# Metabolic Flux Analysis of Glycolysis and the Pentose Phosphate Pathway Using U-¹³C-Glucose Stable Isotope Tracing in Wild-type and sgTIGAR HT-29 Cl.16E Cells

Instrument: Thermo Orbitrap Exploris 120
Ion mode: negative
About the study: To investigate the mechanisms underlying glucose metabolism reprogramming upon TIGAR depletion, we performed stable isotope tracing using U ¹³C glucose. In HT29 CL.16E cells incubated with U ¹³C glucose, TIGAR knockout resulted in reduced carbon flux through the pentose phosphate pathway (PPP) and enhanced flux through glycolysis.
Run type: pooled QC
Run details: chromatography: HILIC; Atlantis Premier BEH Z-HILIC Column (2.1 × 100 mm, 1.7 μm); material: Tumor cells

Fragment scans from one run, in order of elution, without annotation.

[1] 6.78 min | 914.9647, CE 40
{"mz": [202.0788, 203.0873, 201.0717, 78.9591, 579.0317, 158.9258, 312.9496, 111.0200],
 "rel_int": [100, 82, 39, 11, 7, 7, 5, 4]}

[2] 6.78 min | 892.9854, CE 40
{"mz": [202.0788, 203.0869, 201.0715, 78.9592, 158.9257, 579.0256, 96.9699, 424.9767, 312.9534],
 "rel_int": [100, 82, 39, 14, 9, 7, 7, 6, 4]}

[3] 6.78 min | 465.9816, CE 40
{"mz": [202.0788, 203.0868, 201.0711, 158.9254, 78.9590, 368.0052, 465.9813],
 "rel_int": [100, 86, 47, 44, 23, 13, 9]}

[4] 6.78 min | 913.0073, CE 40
{"mz": [202.0788, 203.0872, 201.0713, 78.9594, 158.9255, 579.0256, 402.9962, 96.9696],
 "rel_int": [100, 92, 43, 13, 6, 5, 5, 4]}

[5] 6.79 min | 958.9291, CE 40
{"mz": [202.0788, 203.0871, 201.0711, 78.9593, 538.8326, 726.8953],
 "rel_int": [100, 89, 48, 9, 5, 4]}

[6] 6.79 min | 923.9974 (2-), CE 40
{"mz": [202.0788, 203.0871, 201.0714, 78.9593],
 "rel_int": [100, 88, 37, 6]}

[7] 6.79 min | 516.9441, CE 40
{"mz": [202.0788, 203.0872, 201.0715, 78.9591, 300.8578, 198.9031, 96.9697, 516.9368, 396.9829, 295.0359],
 "rel_int": [100, 87, 41, 37, 16, 10, 10, 8, 6, 5]}

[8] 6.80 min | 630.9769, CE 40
{"mz": [202.0788, 203.0869, 201.0716, 78.9592],
 "rel_int": [100, 92, 40, 9]}

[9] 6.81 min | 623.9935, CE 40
{"mz": [202.0788, 203.0869, 201.0715, 78.9592, 623.9907],
 "rel_int": [100, 92, 49, 20, 18]}

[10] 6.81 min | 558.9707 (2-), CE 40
{"mz": [202.0788, 203.0870, 201.0714, 78.9591, 96.9698, 202.1031],
 "rel_int": [100, 92, 45, 17, 4, 4]}

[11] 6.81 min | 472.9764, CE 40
{"mz": [158.9255, 78.9591, 176.9361, 202.0788, 203.0871, 472.9771, 375.0001, 96.9697, 201.0712, 393.0121],
 "rel_int": [100, 52, 28, 27, 23, 22, 22, 11, 11, 8]}

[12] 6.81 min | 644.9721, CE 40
{"mz": [202.0788, 203.0869, 201.0714, 78.9592, 260.8929, 644.9751, 358.8919, 284.8916, 113.0244, 120.9702],
 "rel_int": [100, 94, 43, 21, 15, 10, 8, 6, 5, 4]}

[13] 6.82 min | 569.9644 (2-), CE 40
{"mz": [202.0788, 203.0871, 201.0713, 78.9591],
 "rel_int": [100, 88, 39, 12]}

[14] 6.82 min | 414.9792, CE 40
{"mz": [202.0788, 203.0873, 201.0717, 240.9163, 198.9054, 78.9594, 200.9218, 258.9265, 111.0091, 414.9848],
 "rel_int": [100, 91, 43, 39, 12, 6, 5, 5, 4, 4]}

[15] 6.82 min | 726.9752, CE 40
{"mz": [202.0788, 203.0872, 201.0718, 644.9709, 78.9594, 260.8935],
 "rel_int": [100, 89, 42, 12, 9, 6]}

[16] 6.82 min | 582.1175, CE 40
{"mz": [202.0788, 203.0872, 201.0719, 78.9593, 143.0467, 306.0780, 202.1029],
 "rel_int": [100, 89, 42, 5, 5, 5, 4]}

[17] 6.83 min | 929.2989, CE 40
{"mz": [202.0788, 203.0875, 201.0716, 59.0140],
 "rel_int": [100, 94, 42, 4]}

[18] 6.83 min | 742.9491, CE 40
{"mz": [202.0788, 203.0872, 201.0717, 78.9590],
 "rel_int": [100, 100, 46, 7]}

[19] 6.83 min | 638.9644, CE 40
{"mz": [202.0788, 203.0871, 201.0713, 78.9591, 638.9641, 334.0728],
 "rel_int": [100, 85, 38, 13, 8, 5]}

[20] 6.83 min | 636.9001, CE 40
{"mz": [202.0788, 203.0874, 201.0718, 78.9592, 420.8181, 402.8149],
 "rel_int": [100, 85, 40, 17, 5, 4]}

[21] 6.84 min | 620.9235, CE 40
{"mz": [202.0788, 203.0870, 201.0718, 78.9592, 344.8298, 488.8733, 404.8468, 560.9048, 322.8484, 380.8409],
 "rel_int": [100, 96, 41, 30, 15, 6, 6, 6, 5, 5]}

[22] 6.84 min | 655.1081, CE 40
{"mz": [202.0788, 203.0870, 201.0712, 655.1061, 78.9589, 306.0779],
 "rel_int": [100, 78, 41, 6, 4, 4]}

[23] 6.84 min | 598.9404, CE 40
{"mz": [203.0870, 202.0788, 201.0720, 78.9591, 322.8487, 364.8546, 340.8475, 538.9183],
 "rel_int": [100, 98, 45, 37, 22, 11, 10, 10]}

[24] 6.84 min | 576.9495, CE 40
{"mz": [202.0788, 203.0868, 201.0714, 198.9058, 300.8549, 516.9297, 342.8668, 78.9592],
 "rel_int": [100, 95, 38, 12, 11, 10, 7, 7]}

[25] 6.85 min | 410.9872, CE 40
{"mz": [202.0788, 203.0870, 201.0716, 246.9810, 59.0140, 141.0166, 78.9592],
 "rel_int": [100, 84, 42, 21, 20, 14, 9]}

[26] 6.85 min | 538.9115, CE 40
{"mz": [202.0788, 203.0871, 201.0717, 78.9592, 322.8482, 340.8476, 364.8508, 358.8564],
 "rel_int": [100, 82, 40, 35, 23, 11, 9, 6]}

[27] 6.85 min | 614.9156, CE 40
{"mz": [202.0788, 203.0871, 201.0711, 78.9591, 516.9409, 202.1028],
 "rel_int": [100, 92, 46, 15, 5, 4]}

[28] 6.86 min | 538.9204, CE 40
{"mz": [203.0871, 202.0788, 78.9591, 201.0710, 322.8468, 340.8469, 382.8570, 364.8474],
 "rel_int": [100, 96, 42, 40, 18, 11, 4, 4]}

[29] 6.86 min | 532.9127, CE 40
{"mz": [202.0788, 203.0869, 201.0715, 78.9591, 96.9698, 316.8330],
 "rel_int": [100, 88, 38, 17, 6, 6]}

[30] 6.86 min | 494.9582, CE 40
{"mz": [278.8714, 158.9254, 78.9591, 202.0788, 203.0869, 396.9788, 494.9510, 201.0711, 260.8607, 96.9697],
 "rel_int": [100, 81, 79, 70, 56, 54, 44, 25, 22, 17]}

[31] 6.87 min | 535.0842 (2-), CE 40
{"mz": [202.0788, 203.0872, 201.0714, 78.9593],
 "rel_int": [100, 91, 38, 16]}

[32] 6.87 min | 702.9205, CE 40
{"mz": [202.0788, 203.0867, 201.0716, 78.9593],
 "rel_int": [100, 95, 48, 10]}

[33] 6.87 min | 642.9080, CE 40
{"mz": [202.0788, 203.0869, 201.0714, 78.9593, 384.8227],
 "rel_int": [100, 96, 44, 10, 4]}

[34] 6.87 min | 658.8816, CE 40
{"mz": [203.0871, 202.0788, 201.0721, 78.9592, 442.7990],
 "rel_int": [100, 97, 47, 13, 7]}

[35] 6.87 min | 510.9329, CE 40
{"mz": [202.0788, 203.0871, 201.0714, 78.9593, 158.9260, 393.0158, 96.9697],
 "rel_int": [100, 91, 39, 12, 8, 6, 5]}

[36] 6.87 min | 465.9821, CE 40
{"mz": [202.0788, 203.0870, 201.0715, 158.9257, 78.9590, 465.9828],
 "rel_int": [100, 87, 38, 11, 6, 5]}

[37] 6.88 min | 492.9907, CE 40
{"mz": [202.0788, 203.0869, 201.0714, 246.9808, 59.0138, 328.9855, 141.0169],
 "rel_int": [100, 83, 37, 14, 13, 11, 8]}

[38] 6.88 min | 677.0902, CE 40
{"mz": [202.0788, 203.0868, 201.0716, 328.0603, 326.0442],
 "rel_int": [100, 91, 37, 5, 4]}

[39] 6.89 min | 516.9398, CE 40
{"mz": [202.0788, 203.0871, 78.9592, 201.0711, 300.8591, 96.9698, 198.9038, 396.9832, 342.8663, 295.0344],
 "rel_int": [100, 92, 72, 44, 35, 21, 20, 18, 13, 12]}

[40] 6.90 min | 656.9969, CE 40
{"mz": [202.0788, 203.0871, 201.0713, 141.0172, 246.9824, 328.9852, 59.0140, 78.9591, 410.9905],
 "rel_int": [100, 98, 47, 10, 10, 9, 8, 5, 5]}

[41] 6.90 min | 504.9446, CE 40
{"mz": [202.0788, 203.0867, 201.0713, 78.9593, 158.9264],
 "rel_int": [100, 92, 41, 10, 5]}

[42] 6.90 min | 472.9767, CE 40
{"mz": [158.9256, 78.9591, 202.0788, 203.0870, 176.9362, 472.9771, 375.0008, 201.0716, 96.9697, 393.0096],
 "rel_int": [100, 48, 37, 36, 27, 25, 22, 13, 13, 9]}

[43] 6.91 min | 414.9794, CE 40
{"mz": [202.0788, 203.0871, 201.0716, 240.9168, 198.9061, 78.9592, 202.1030],
 "rel_int": [100, 85, 39, 23, 6, 4, 4]}

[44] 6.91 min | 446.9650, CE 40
{"mz": [202.0788, 203.0872, 201.0714, 200.9554, 201.0252, 59.0140, 282.9577, 78.9592],
 "rel_int": [100, 90, 42, 16, 16, 13, 12, 12]}

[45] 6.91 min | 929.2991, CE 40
{"mz": [202.0788, 203.0871, 201.0715, 202.0561, 59.0139],
 "rel_int": [100, 95, 42, 7, 4]}

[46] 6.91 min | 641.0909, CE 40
{"mz": [202.0788, 203.0870, 201.0711],
 "rel_int": [100, 85, 45]}

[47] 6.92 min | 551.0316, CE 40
{"mz": [202.0788, 203.0867, 201.0713, 59.0138, 141.0172, 386.9433, 304.9403],
 "rel_int": [100, 91, 45, 17, 12, 9, 5]}

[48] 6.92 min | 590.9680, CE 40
{"mz": [202.0788, 203.0867, 201.0715, 59.0140, 141.0172, 246.9805, 328.9853],
 "rel_int": [100, 81, 39, 10, 10, 4, 4]}

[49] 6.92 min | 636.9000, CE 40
{"mz": [202.0788, 203.0872, 201.0723, 78.9593, 451.9489],
 "rel_int": [100, 87, 37, 10, 4]}

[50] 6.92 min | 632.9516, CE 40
{"mz": [202.0788, 203.0868, 201.0718, 59.0140, 141.0167, 468.9471],
 "rel_int": [100, 77, 31, 10, 7, 4]}

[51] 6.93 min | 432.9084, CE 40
{"mz": [202.0788, 203.0869, 201.0718, 78.9593, 312.9502],
 "rel_int": [100, 85, 42, 14, 4]}

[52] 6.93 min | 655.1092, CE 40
{"mz": [202.0788, 203.0870, 201.0717, 61.9887, 181.8356],
 "rel_int": [100, 92, 40, 4, 4]}

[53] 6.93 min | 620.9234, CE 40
{"mz": [202.0788, 203.0870, 201.0713, 78.9591, 344.8283],
 "rel_int": [100, 86, 40, 14, 6]}

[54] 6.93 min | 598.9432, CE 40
{"mz": [202.0788, 203.0866, 201.0715, 78.9591, 322.8493, 340.8462],
 "rel_int": [100, 83, 36, 8, 8, 5]}

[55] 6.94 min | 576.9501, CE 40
{"mz": [202.0788, 203.0867, 201.0714],
 "rel_int": [100, 88, 47]}

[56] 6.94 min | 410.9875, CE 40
{"mz": [202.0788, 203.0872, 59.0139, 246.9812, 201.0719, 141.0174, 78.9594, 328.9850, 312.9506, 246.9487],
 "rel_int": [100, 81, 42, 37, 37, 24, 12, 9, 6, 4]}

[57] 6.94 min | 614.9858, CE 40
{"mz": [202.0788, 203.0874, 201.0716, 246.9814],
 "rel_int": [100, 84, 35, 5]}

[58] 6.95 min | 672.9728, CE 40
{"mz": [203.0871, 202.0788, 201.0712, 246.9825, 59.0139, 141.0168, 328.9854, 551.6449],
 "rel_int": [100, 97, 45, 12, 8, 7, 4, 4]}

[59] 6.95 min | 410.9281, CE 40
{"mz": [202.0788, 203.0869, 59.0138, 246.9814, 201.0714, 141.0171, 78.9591, 328.9854, 158.9253, 312.9496],
 "rel_int": [100, 89, 44, 40, 38, 28, 11, 8, 6, 6]}

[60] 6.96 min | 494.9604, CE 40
{"mz": [202.0788, 203.0871, 201.0713, 278.8719, 78.9592, 158.9258, 396.9774, 494.9532, 96.9702],
 "rel_int": [100, 86, 44, 30, 20, 15, 12, 11, 5]}

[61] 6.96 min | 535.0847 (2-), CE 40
{"mz": [202.0788, 203.0867, 201.0710, 78.9592],
 "rel_int": [100, 88, 46, 17]}

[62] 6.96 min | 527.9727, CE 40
{"mz": [202.0788, 203.0866, 201.0711, 59.0140, 200.9542],
 "rel_int": [100, 86, 48, 9, 5]}

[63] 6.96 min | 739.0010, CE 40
{"mz": [202.0788, 203.0873, 201.0716, 246.9819, 410.9888],
 "rel_int": [100, 85, 35, 7, 6]}

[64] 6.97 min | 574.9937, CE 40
{"mz": [203.0868, 202.0788, 201.0715, 246.9816, 328.9839, 59.0141, 141.0173, 410.9882],
 "rel_int": [100, 90, 42, 17, 14, 12, 8, 5]}

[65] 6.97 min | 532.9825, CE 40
{"mz": [203.0870, 202.0788, 201.0711, 59.0139, 141.0171],
 "rel_int": [100, 98, 40, 6, 5]}

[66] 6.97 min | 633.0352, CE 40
{"mz": [202.0788, 203.0871, 201.0719, 59.0140, 141.0174, 304.9416, 386.9407],
 "rel_int": [100, 96, 40, 12, 10, 7, 6]}

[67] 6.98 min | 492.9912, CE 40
{"mz": [202.0788, 203.0867, 201.0716, 141.0175, 59.0140, 328.9845, 246.9817],
 "rel_int": [100, 86, 46, 15, 14, 14, 13]}

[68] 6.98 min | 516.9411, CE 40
{"mz": [202.0788, 203.0871, 201.0711, 78.9591],
 "rel_int": [100, 90, 45, 13]}

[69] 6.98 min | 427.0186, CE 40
{"mz": [202.0788, 203.0869, 201.0715, 59.0139, 141.0174, 202.0558, 246.9814],
 "rel_int": [100, 91, 40, 21, 18, 6, 6]}

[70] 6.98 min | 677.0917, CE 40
{"mz": [202.0788, 203.0871, 201.0716, 202.1031, 328.0561],
 "rel_int": [100, 78, 35, 5, 5]}

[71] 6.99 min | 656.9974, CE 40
{"mz": [202.0788, 203.0871, 201.0711, 246.9809, 328.9855, 59.0141, 141.0174],
 "rel_int": [100, 84, 41, 17, 11, 10, 8]}

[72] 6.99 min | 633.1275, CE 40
{"mz": [202.0788, 203.0867, 201.0714, 59.0140, 141.0172, 633.1249, 386.9399, 468.9400, 304.9412],
 "rel_int": [100, 91, 39, 10, 10, 7, 7, 6, 4]}

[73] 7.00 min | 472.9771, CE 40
{"mz": [202.0788, 203.0868, 201.0712, 158.9256, 78.9589, 176.9361, 472.9767, 374.9986, 96.9697],
 "rel_int": [100, 86, 38, 33, 20, 11, 8, 5, 5]}

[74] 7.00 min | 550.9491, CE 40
{"mz": [202.0788, 203.0873, 201.0715, 59.0140, 386.9449, 141.0175, 304.9399],
 "rel_int": [100, 89, 46, 17, 12, 12, 7]}

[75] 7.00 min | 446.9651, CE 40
{"mz": [202.0788, 203.0868, 201.0714, 200.9545, 282.9587, 201.0249, 59.0140, 78.9591],
 "rel_int": [100, 90, 40, 15, 15, 14, 9, 8]}

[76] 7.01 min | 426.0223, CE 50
{"mz": [202.0788, 203.0871, 201.0710, 78.9592],
 "rel_int": [100, 91, 40, 10]}

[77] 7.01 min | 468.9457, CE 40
{"mz": [202.0788, 203.0872, 201.0714, 59.0140, 141.0169, 304.9417],
 "rel_int": [100, 75, 35, 19, 17, 4]}

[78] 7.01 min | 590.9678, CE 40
{"mz": [202.0788, 203.0872, 201.0716, 59.0139, 141.0166, 328.9828, 246.9801],
 "rel_int": [100, 85, 35, 14, 9, 7, 6]}

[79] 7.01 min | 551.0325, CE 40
{"mz": [202.0788, 203.0871, 201.0718, 59.0139, 141.0175, 386.9443, 304.9423, 116.9732],
 "rel_int": [100, 87, 41, 20, 14, 10, 8, 5]}

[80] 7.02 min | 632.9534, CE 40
{"mz": [202.0788, 203.0869, 201.0714, 59.0139, 141.0167, 386.9422],
 "rel_int": [100, 85, 36, 10, 8, 5]}

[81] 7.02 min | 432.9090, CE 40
{"mz": [202.0788, 203.0869, 201.0712, 78.9593],
 "rel_int": [100, 85, 38, 9]}

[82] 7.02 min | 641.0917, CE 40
{"mz": [202.0788, 203.0867, 201.0712, 202.1028, 94.9973],
 "rel_int": [100, 90, 41, 5, 5]}

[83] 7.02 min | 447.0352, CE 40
{"mz": [202.0788, 203.0872, 201.0717, 59.0139, 200.9550, 282.9593, 201.0251, 78.9593],
 "rel_int": [100, 80, 43, 17, 15, 15, 15, 10]}

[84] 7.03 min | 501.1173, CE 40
{"mz": [202.0788, 203.0867, 201.0716, 131.0832, 59.0140, 141.0172, 173.1052, 255.1074],
 "rel_int": [100, 87, 35, 12, 11, 10, 9, 7]}

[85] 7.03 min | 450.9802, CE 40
{"mz": [202.0788, 203.0872, 201.0714, 286.9731, 131.0831, 246.9816, 59.0139, 204.9717, 173.1057],
 "rel_int": [100, 77, 37, 6, 5, 5, 4, 4, 4]}

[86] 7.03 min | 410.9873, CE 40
{"mz": [202.0788, 203.0874, 246.9814, 201.0714, 59.0139, 141.0168, 78.9591, 328.9850, 312.9554, 278.8728],
 "rel_int": [100, 82, 41, 36, 29, 17, 14, 9, 6, 5]}

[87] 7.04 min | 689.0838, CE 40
{"mz": [202.0788, 203.0871, 201.0717, 328.9860, 59.0139, 246.9811],
 "rel_int": [100, 95, 32, 6, 6, 5]}

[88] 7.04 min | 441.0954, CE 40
{"mz": [202.0788, 203.0871, 201.0715, 178.0604, 195.0875, 277.0897],
 "rel_int": [100, 88, 40, 17, 10, 6]}

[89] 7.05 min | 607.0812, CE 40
{"mz": [202.0788, 203.0870, 201.0710, 141.0177, 328.9853, 59.0138],
 "rel_int": [100, 92, 38, 6, 6, 5]}

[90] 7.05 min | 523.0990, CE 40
{"mz": [202.0788, 203.0871, 201.0715, 178.0601, 195.0867, 277.0887, 59.0139],
 "rel_int": [100, 100, 42, 12, 9, 5, 4]}

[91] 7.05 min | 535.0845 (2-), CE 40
{"mz": [202.0788, 203.0870, 201.0711, 78.9592],
 "rel_int": [100, 80, 38, 11]}

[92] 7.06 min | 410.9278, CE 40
{"mz": [202.0788, 203.0868, 201.0713, 246.9817, 59.0139, 141.0166, 78.9591, 312.9503],
 "rel_int": [100, 87, 44, 26, 21, 14, 12, 5]}

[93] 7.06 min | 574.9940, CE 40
{"mz": [202.0788, 203.0874, 201.0714, 246.9817, 328.9844, 141.0171],
 "rel_int": [100, 79, 35, 8, 6, 6]}

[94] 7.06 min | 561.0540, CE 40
{"mz": [202.0788, 203.0869, 201.0713, 282.9583, 78.9595, 201.0249, 200.9543],
 "rel_int": [100, 88, 38, 6, 5, 4, 4]}

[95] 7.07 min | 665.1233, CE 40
{"mz": [202.0788, 203.0868, 201.0714, 141.0172, 59.0142],
 "rel_int": [100, 85, 36, 7, 7]}

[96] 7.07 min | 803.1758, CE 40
{"mz": [202.0788, 203.0868, 201.0716, 178.0607],
 "rel_int": [100, 91, 36, 5]}

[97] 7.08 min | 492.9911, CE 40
{"mz": [202.0788, 203.0869, 201.0716, 246.9826, 59.0138, 141.0170],
 "rel_int": [100, 93, 40, 8, 6, 5]}

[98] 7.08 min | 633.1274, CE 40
{"mz": [202.0788, 203.0868, 201.0718, 141.0178],
 "rel_int": [100, 84, 34, 6]}

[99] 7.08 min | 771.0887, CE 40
{"mz": [202.0788, 203.0872, 201.0716],
 "rel_int": [100, 91, 38]}

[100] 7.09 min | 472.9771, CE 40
{"mz": [202.0788, 203.0873, 201.0716, 158.9257, 78.9595, 472.9794],
 "rel_int": [100, 96, 44, 14, 7, 4]}

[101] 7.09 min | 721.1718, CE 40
{"mz": [202.0788, 203.0869, 201.0716, 178.0603, 195.0865, 399.0847],
 "rel_int": [100, 99, 32, 7, 5, 4]}

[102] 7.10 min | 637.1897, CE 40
{"mz": [202.0788, 203.0872, 201.0720, 178.0609, 195.0868, 277.0892],
 "rel_int": [100, 76, 34, 7, 5, 4]}

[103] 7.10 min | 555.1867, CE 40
{"mz": [202.0788, 203.0871, 201.0710, 178.0603, 195.0868, 131.0824],
 "rel_int": [100, 93, 31, 10, 7, 4]}

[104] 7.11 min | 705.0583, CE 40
{"mz": [202.0788, 203.0871, 201.0713, 328.9840],
 "rel_int": [100, 87, 37, 4]}

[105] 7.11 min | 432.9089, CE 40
{"mz": [202.0788, 203.0872, 201.0712, 78.9592, 202.1030, 312.9535],
 "rel_int": [100, 92, 41, 10, 5, 4]}

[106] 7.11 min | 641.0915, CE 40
{"mz": [202.0788, 203.0871, 201.0717],
 "rel_int": [100, 83, 30]}

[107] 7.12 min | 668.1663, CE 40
{"mz": [202.0788, 203.0869, 201.0710, 61.9886, 143.9918],
 "rel_int": [100, 86, 41, 9, 4]}

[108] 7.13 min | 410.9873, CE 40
{"mz": [202.0788, 203.0867, 201.0710, 59.0138, 246.9810, 141.0170, 78.9592, 312.9506, 202.0558, 328.9866],
 "rel_int": [100, 94, 42, 30, 29, 18, 14, 8, 7, 7]}

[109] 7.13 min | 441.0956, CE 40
{"mz": [202.0788, 203.0868, 201.0710, 178.0594, 195.0855, 277.0899],
 "rel_int": [100, 84, 36, 18, 15, 10]}

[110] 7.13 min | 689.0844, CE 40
{"mz": [202.0788, 203.0869, 201.0714, 246.9809, 328.9874, 141.0171, 59.0140, 317.0829],
 "rel_int": [100, 88, 36, 8, 7, 6, 6, 4]}

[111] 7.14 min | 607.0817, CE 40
{"mz": [202.0788, 203.0869, 201.0714, 246.9813, 59.0140, 202.0560, 141.0161, 328.9871, 202.1028],
 "rel_int": [100, 98, 36, 10, 7, 6, 6, 5, 5]}

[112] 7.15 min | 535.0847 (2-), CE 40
{"mz": [202.0788, 203.0872, 201.0710, 78.9593],
 "rel_int": [100, 92, 38, 11]}

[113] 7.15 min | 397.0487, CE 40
{"mz": [202.0788, 203.0870, 201.0715, 131.0829, 78.9592, 173.1034, 178.0599],
 "rel_int": [100, 89, 40, 10, 9, 5, 4]}

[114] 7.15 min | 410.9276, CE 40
{"mz": [202.0788, 203.0871, 201.0713, 59.0139, 246.9816, 141.0170, 78.9593, 328.9851, 312.9518],
 "rel_int": [100, 75, 41, 24, 23, 20, 12, 7, 4]}

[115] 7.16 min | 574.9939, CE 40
{"mz": [202.0788, 203.0869, 201.0715, 328.9861, 59.0141, 141.0168, 246.9814, 410.9885],
 "rel_int": [100, 89, 39, 11, 10, 10, 9, 4]}

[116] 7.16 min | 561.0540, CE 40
{"mz": [202.0788, 203.0869, 201.0714, 282.9600, 202.1031],
 "rel_int": [100, 86, 43, 6, 5]}

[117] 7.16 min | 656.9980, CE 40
{"mz": [202.0788, 203.0872, 201.0715, 246.9823, 328.9851, 141.0177, 59.0141],
 "rel_int": [100, 92, 35, 9, 6, 5, 5]}

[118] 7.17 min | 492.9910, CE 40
{"mz": [202.0788, 203.0870, 201.0714, 246.9815, 59.0141, 141.0175, 328.9855],
 "rel_int": [100, 85, 35, 15, 12, 10, 9]}
